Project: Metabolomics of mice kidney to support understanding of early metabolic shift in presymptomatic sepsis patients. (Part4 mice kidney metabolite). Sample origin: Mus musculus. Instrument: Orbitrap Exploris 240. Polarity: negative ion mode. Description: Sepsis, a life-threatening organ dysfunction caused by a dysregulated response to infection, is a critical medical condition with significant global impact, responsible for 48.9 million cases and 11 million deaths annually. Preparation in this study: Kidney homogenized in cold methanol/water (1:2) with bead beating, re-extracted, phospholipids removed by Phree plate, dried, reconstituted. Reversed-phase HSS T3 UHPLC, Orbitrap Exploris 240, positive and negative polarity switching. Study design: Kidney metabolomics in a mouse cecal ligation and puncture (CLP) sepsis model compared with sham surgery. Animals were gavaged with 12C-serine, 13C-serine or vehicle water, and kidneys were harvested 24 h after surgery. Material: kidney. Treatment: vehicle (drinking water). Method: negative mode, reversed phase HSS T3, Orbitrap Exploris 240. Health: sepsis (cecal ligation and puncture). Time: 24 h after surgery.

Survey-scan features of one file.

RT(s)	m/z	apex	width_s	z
19	98.907	3.2e5	8	-
19	170.941	3.0e5	42	-
19	180.900	2.9e5	20	-
19	344.866	2.7e5	14	1
19	511.793	2.6e5	14	1
19	307.856	2.4e5	22	-
19	136.910	2.1e5	13	-
19	326.830	1.8e5	8	-
19	494.790	1.6e5	9	1
19	144.943	1.6e5	11	-
19	197.940	1.2e5	40	-
19	100.905	1.1e5	6	-
19	349.868	1.1e5	6	-
19	611.718	1.0e5	6	1
19	453.786	8.9e4	19	1
19	498.785	8.0e4	16	1
19	199.936	8.0e4	31	-
19	416.797	7.8e4	19	-
19	554.720	7.6e4	8	-
19	148.919	7.5e4	20	-
19	121.913	7.5e4	9	-
20	143.935	1.6e5	53	-
20	461.795	1.4e5	25	-
20	102.934	1.2e5	13	-
20	182.897	8.8e4	14	-
20	196.941	1.1e5	42	-
22	157.872	4.1e5	20	-
22	136.863	4.0e5	19	-
22	170.871	1.3e5	20	-
22	126.881	1.2e5	15	-
22	334.838	1.1e5	19	1
22	232.764	9.3e4	14	-
22	128.878	8.1e4	17	-
23	159.869	1.1e5	20	-
23	234.761	7.6e4	16	-
33	463.794	1.2e5	42	-
36	100.934	2.4e5	22	-
36	189.871	1.7e5	34	-
36	123.878	1.2e5	19	-
36	169.907	8.4e4	38	-
37	89.024	3.5e5	4	-
39	315.864	9.9e4	47	-
40	89.024	3.5e5	3	-
42	89.024	3.3e5	3	-
44	116.929	2.3e5	18	-
47	187.874	2.3e5	35	-
47	123.902	1.8e5	34	-
47	143.884	1.1e5	35	-
47	165.844	8.0e4	27	-
48	252.916	7.9e4	37	-
49	129.867	1.7e5	34	-
49	148.879	1.1e5	35	-
50	195.811	9.6e4	22	-
51	352.853	7.6e4	49	-
52	163.847	2.2e5	32	-
52	219.863	1.9e5	35	-
52	238.875	1.4e5	32	-
52	213.873	1.1e5	32	-
52	123.878	1.1e5	15	-
53	205.840	5.5e5	31	-
53	207.837	5.4e5	31	-
53	161.850	2.3e5	32	-
53	209.834	1.8e5	31	-
53	293.885	1.1e5	26	-
54	89.024	4.1e5	13	-
54	223.902	1.4e5	39	-
54	275.919	1.0e5	28	-
54	228.846	7.5e4	26	-
54	68.996	4.4e5	18	-
54	153.913	2.1e5	38	-
55	134.865	4.9e5	7	-
55	102.949	3.2e5	13	-
55	162.839	2.3e5	7	-
55	229.874	2.3e5	59	-
55	199.899	2.2e5	51	-
55	160.842	2.0e5	7	-
55	136.910	1.6e5	10	-
55	126.881	1.5e5	6	-
55	248.904	1.0e5	39	-
55	128.878	9.9e4	5	-
55	231.871	8.9e4	58	-
55	334.838	8.9e4	5	-
56	303.913	9.6e4	29	-
56	265.890	9.4e4	26	-
56	187.861	8.0e4	5	-
58	197.808	1.0e5	22	-
59	246.965	9.0e4	7	-
60	134.988	2.7e5	8	-
60	256.955	1.6e5	7	-
60	220.909	9.6e4	40	-
60	150.983	7.7e4	6	-
60	163.941	3.2e5	51	-
60	129.936	3.2e5	5	-
60	179.936	2.4e5	51	-
60	116.929	2.2e5	8	-
60	173.926	1.1e5	5	-
61	304.871	4.0e5	3	1
61	312.903	3.7e5	2	1
61	131.984	3.6e5	3	1
61	418.894	3.4e5	3	1
61	386.939	2.4e5	3	1
61	320.886	2.0e5	4	-
61	532.875	1.8e5	3	1
61	516.897	1.5e5	3	-
61	275.906	1.5e5	4	-
61	316.898	1.5e5	3	-
61	325.881	1.4e5	3	1
61	434.868	1.3e5	3	1
61	102.989	1.3e5	3	-
61	548.851	1.2e5	3	-
61	284.908	1.0e5	3	-
61	307.907	9.8e4	3	-
61	340.946	9.4e4	3	1
61	306.907	8.8e4	3	-
61	244.964	7.8e4	3	-
61	308.866	7.7e4	3	-
61	268.913	7.5e4	3	-
62	302.874	3.6e5	3	1
62	110.943	1.3e5	3	-
62	154.933	1.3e5	3	-
62	289.949	1.2e5	3	1
62	274.879	1.1e5	3	-
62	276.876	1.1e5	3	1
62	144.904	1.1e5	3	-
62	294.880	9.6e4	3	-
62	190.891	8.0e4	3	-
62	100.914	7.6e4	3	-
62	180.862	1.1e5	3	-
63	625.187	3.5e5	3	-
64	161.093	3.1e5	3	-
64	259.022	1.5e5	3	-
64	84.991	1.5e5	3	-
64	226.966	1.3e5	3	-
65	232.902	4.7e5	3	-
65	229.060	4.6e5	3	-
65	176.936	4.3e5	3	-
65	194.947	3.0e5	3	-
65	130.958	2.6e5	3	-
65	146.946	2.5e5	3	-
65	328.880	2.3e5	3	-
65	98.974	1.6e5	3	-
65	232.130	1.1e5	3	-
65	258.916	9.7e4	3	-
65	410.864	7.6e4	3	-
66	118.931	4.4e5	3	-
66	260.999	4.3e5	3	-
66	132.946	3.8e5	3	-
66	258.038	2.9e5	3	-
67	174.840	5.4e5	2	-
67	120.012	3.5e5	3	-
67	136.863	3.4e5	9	-
67	96.922	3.1e5	2	-
67	172.023	2.9e5	3	-
67	161.850	2.9e5	3	-
67	209.834	2.7e5	3	-
67	134.895	1.9e5	2	-
67	250.994	1.5e5	3	-
68	243.966	5.3e5	3	-
68	279.027	5.1e5	3	-
68	183.963	5.0e5	3	-
68	191.995	4.8e5	2	-
68	307.151	2.7e5	5	-
68	203.799	2.3e5	3	-
68	125.873	2.2e5	3	-
68	260.125	1.7e5	3	-
68	201.071	1.5e5	6	-
68	203.087	1.2e5	5	-
68	72.993	3.9e5	3	-
68	115.004	3.8e5	4	-
68	291.049	3.6e5	3	-
68	221.984	2.8e5	3	-
68	499.052	2.4e5	2	-
68	79.957	2.3e5	3	-
68	85.030	1.8e5	4	-
68	113.036	1.6e5	3	-
68	296.021	1.5e5	3	-
68	114.020	1.3e5	4	-
68	125.005	1.3e5	3	-
68	73.030	1.2e5	3	-
68	257.819	1.1e5	4	-
68	236.858	9.7e4	3	-
68	255.822	7.6e4	3	-
68	208.962	7.5e4	3	-
69	191.067	4.6e5	3	-
69	133.014	4.2e5	6	-
69	222.978	4.1e5	3	-
69	163.025	2.5e5	6	-
69	157.014	2.2e5	4	-
69	216.135	2.1e5	5	-
69	147.030	1.4e5	3	-
69	140.986	1.1e5	5	-
69	137.036	9.8e4	3	-
69	176.817	9.4e4	3	-
70	205.035	2.7e5	5	-
70	229.012	2.6e5	4	-
70	218.078	2.4e5	3	1
70	122.976	2.3e5	4	-
70	214.049	2.2e5	3	-
70	87.009	1.9e5	5	-
70	221.903	1.6e5	3	-
70	177.913	1.5e5	5	-
70	387.078	1.5e5	3	-
70	210.910	1.5e5	3	-
70	173.009	1.4e5	4	-
70	108.013	1.1e5	3	-
70	310.941	1.0e5	3	-
70	203.937	8.6e4	3	-
70	142.937	7.6e4	4	-
70	186.934	5.4e5	4	-
70	141.936	5.2e5	5	-
70	129.936	4.1e5	4	-
70	142.944	3.2e5	5	-
70	196.029	2.5e5	3	-
70	161.057	2.1e5	3	-
70	209.030	1.8e5	3	-
70	158.931	1.5e5	4	-
70	85.947	1.4e5	4	-
70	161.009	1.4e5	3	-
70	99.009	1.3e5	7	-
70	246.146	1.0e5	4	-
70	316.080	9.0e4	3	-
70	203.074	8.8e4	7	-
71	129.019	4.2e5	5	-
71	159.030	2.9e5	3	-
71	201.052	2.6e5	3	-
71	274.141	2.6e5	5	-
71	116.929	2.3e5	13	-
71	236.078	1.8e5	3	-
71	274.974	1.3e5	3	-
71	277.141	1.2e5	3	-
71	100.934	9.7e4	5	-
71	228.063	9.4e4	4	-
71	396.115	7.7e4	4	-
72	124.991	5.0e5	4	-
72	225.100	3.0e5	3	-
72	127.051	1.9e5	3	-
72	307.115	1.8e5	3	-
72	217.976	1.1e5	3	-
72	202.084	3.5e5	2	-
72	253.057	2.2e5	4	-
72	91.004	1.7e5	3	-
72	72.009	1.0e5	6	-
72	255.110	1.0e5	3	-
72	241.093	9.9e4	4	-
72	296.038	9.7e4	3	-
72	273.030	7.6e4	5	-
73	151.077	5.1e5	3	-
73	322.095	3.6e5	3	-
73	399.095	3.3e5	4	-
73	156.078	2.8e5	3	-
73	302.101	2.5e5	3	-
73	171.041	1.6e5	4	-
73	174.102	1.3e5	3	-
73	242.080	1.1e5	3	-
73	168.028	9.5e4	3	-
74	323.079	4.1e5	3	-
74	245.971	3.9e5	3	-
74	382.104	3.6e5	3	-
74	347.018	3.0e5	3	-
74	246.073	2.6e5	3	-
74	315.081	2.4e5	3	-
74	286.974	2.2e5	3	-
74	367.105	2.1e5	3	-
74	295.065	1.7e5	3	-
74	147.043	1.6e5	3	-
74	308.116	1.1e5	3	-
74	354.109	4.4e5	3	-
74	300.040	2.4e5	3	-
74	253.050	2.1e5	3	-
74	306.969	1.8e5	3	-
74	207.068	1.3e5	3	-
74	346.011	1.3e5	3	-
74	259.105	1.0e5	5	-
74	235.942	8.6e4	3	-
75	232.094	5.3e5	4	-
75	229.047	2.6e5	3	-
75	275.054	1.9e5	5	-
75	387.118	1.6e5	5	-
75	295.084	1.5e5	3	-
75	228.799	1.3e5	3	-
75	239.077	9.1e4	3	-
75	253.032	7.8e4	3	-
76	120.013	5.1e5	3	-
76	384.076	4.0e5	2	-
76	187.038	3.9e5	2	-
76	368.125	3.0e5	3	-
76	339.110	2.7e5	3	-
76	396.199	2.2e5	2	-
76	390.138	1.9e5	2	-
76	75.009	1.8e5	8	-
76	247.057	1.5e5	3	-
76	95.935	1.3e5	2	-
76	260.137	1.2e5	3	-
76	328.125	8.6e4	5	-
76	300.130	2.7e5	3	-
76	298.115	2.5e5	5	-
76	227.077	1.8e5	3	-
76	357.077	1.1e5	3	-
76	270.120	1.0e5	2	-
77	101.025	3.7e5	5	-
77	119.035	3.2e5	3	-
77	308.099	2.9e5	3	1
77	162.077	1.6e5	3	-
77	161.046	1.2e5	7	-
77	279.005	9.2e4	3	-
77	321.131	8.2e4	3	-
78	270.989	1.3e5	3	-
78	174.088	9.3e4	3	-
78	215.033	5.2e5	2	-
78	124.007	4.7e5	3	-
78	142.999	3.7e5	3	-
78	209.067	2.9e5	4	-
78	116.929	2.7e5	9	-
78	87.009	2.2e5	3	-
78	236.078	2.2e5	2	-
78	293.049	1.3e5	2	-
78	115.004	1.3e5	3	-
78	100.040	8.5e4	2	-
79	245.043	5.3e5	4	-
79	126.905	5.2e5	3	-
79	71.014	3.1e5	6	-
79	118.993	1.9e5	21	-
79	220.083	1.8e5	6	-
79	367.102	1.8e5	4	-
79	116.047	1.6e5	3	-
79	99.009	1.3e5	3	-
79	159.869	1.3e5	8	-
80	131.035	2.7e5	5	-
80	233.930	2.6e5	5	-
80	260.089	2.6e5	6	-
80	335.076	2.5e5	5	-
80	425.107	2.4e5	2	-
80	142.944	1.8e5	5	-
80	129.019	1.6e5	5	-
80	228.799	1.2e5	4	-
80	182.059	5.1e5	3	-
80	229.937	5.0e5	5	-
80	316.739	4.9e5	3	-
80	242.080	3.9e5	3	-
80	185.947	3.9e5	5	-
80	393.033	3.4e5	3	-
80	175.072	3.1e5	5	-
80	175.942	2.5e5	5	-
80	189.940	2.3e5	5	-
80	361.011	2.1e5	3	-
80	474.151	2.1e5	3	-
80	186.934	2.0e5	5	-
80	318.738	1.8e5	3	-
80	767.069	1.4e5	3	-
80	253.009	1.4e5	3	-
80	284.918	1.3e5	4	-
80	203.087	1.0e5	4	-
80	203.075	9.7e4	5	-
80	249.934	8.7e4	3	-
80	246.949	8.6e4	3	-
81	609.992	3.0e5	3	-
81	282.999	2.5e5	3	-
81	283.939	2.4e5	4	-
81	141.936	2.1e5	5	-
81	216.099	2.1e5	4	-
81	579.063	2.0e5	3	-
81	325.950	1.9e5	3	-
81	424.971	1.6e5	3	-
81	201.071	1.3e5	5	-
81	266.088	1.1e5	6	-
81	560.141	1.0e5	3	-
81	446.155	9.5e4	3	-
82	260.125	5.2e5	3	-
82	157.931	4.2e5	5	-
82	145.931	4.2e5	14	-
82	143.952	3.8e5	5	-
82	317.147	3.0e5	3	-
82	423.963	3.0e5	3	-
82	267.945	2.4e5	4	-
82	282.921	1.7e5	4	-
82	581.039	1.2e5	3	-
82	303.921	1.1e5	2	-
82	152.986	5.2e5	3	-
82	311.884	5.0e5	3	-
82	377.049	3.0e5	4	-
82	136.863	2.8e5	9	-
82	459.940	2.7e5	4	1
82	157.037	2.5e5	3	-
82	345.864	2.0e5	4	-
82	347.861	1.6e5	4	-
82	152.002	1.1e5	3	-
82	274.152	9.1e4	3	-
82	313.881	8.6e4	4	-
82	347.995	7.9e4	5	-
83	289.115	4.6e5	3	1
83	102.949	2.7e5	27	-
83	272.054	1.7e5	3	-
83	274.919	1.5e5	3	-
84	152.120	3.3e5	3	-
84	105.019	3.1e5	3	-
84	273.121	1.9e5	3	-
84	202.084	1.4e5	3	1
84	146.082	4.9e5	3	-
84	145.062	4.2e5	3	-
84	246.110	2.8e5	3	-
